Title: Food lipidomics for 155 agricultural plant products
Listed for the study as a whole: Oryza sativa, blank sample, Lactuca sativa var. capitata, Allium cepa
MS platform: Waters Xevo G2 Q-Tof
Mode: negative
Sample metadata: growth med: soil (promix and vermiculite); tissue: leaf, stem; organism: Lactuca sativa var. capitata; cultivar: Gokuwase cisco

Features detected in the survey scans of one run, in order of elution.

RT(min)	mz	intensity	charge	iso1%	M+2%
10.43	758.473	2.0e2	-	-	-
10.44	197.807	2.6e2	-	-	-
10.45	485.280	5.4e2	-	-	-
10.45	430.633	1.7e2	-	-	-
10.46	320.714	3.1e2	-	-	-
10.46	675.687	2.5e2	-	-	-
10.47	106.040	1.6e2	-	-	-
10.47	195.812	3.0e2	-	-	-
10.48	670.451	2.9e2	-	-	-
10.48	324.716	1.9e2	-	-	-
10.48	221.840	1.5e2	-	-	-
10.49	754.432	1.6e2	-	-	-
10.49	672.473	5.8e2	-	-	-
10.49	182.837	1.9e2	-	-	-
10.50	693.444	6.5e2	-	-	-
10.50	696.458	4.3e2	-	-	-
10.50	123.059	1.8e2	-	-	-
10.50	734.456	4.2e2	-	-	-
10.51	124.052	1.8e2	-	-	-
10.51	127.053	2.1e2	-	-	-
10.51	201.957	1.6e2	-	-	-
10.52	146.966	2.8e2	-	-	-
10.52	670.463	2.2e2	-	-	-
10.53	144.882	2.7e2	-	-	-
10.53	106.042	2.0e2	-	-	-
10.53	692.439	1.5e2	-	-	-
10.54	693.456	6.3e2	1	45	-
10.54	669.446	3.4e2	-	-	-
10.54	139.008	2.0e2	-	-	-
10.54	187.943	2.0e2	-	-	-
10.55	134.035	2.1e2	-	-	-
10.55	226.894	3.2e2	-	-	-
10.55	756.440	1.5e2	-	-	-
10.56	197.806	2.9e2	-	-	-
10.56	734.456	1.8e2	-	-	-
10.56	697.488	2.0e2	-	-	-
10.57	142.883	3.6e2	-	-	-
10.57	691.438	3.2e2	-	-	-
10.57	318.717	2.7e2	-	-	-
10.58	695.455	6.6e2	-	-	-
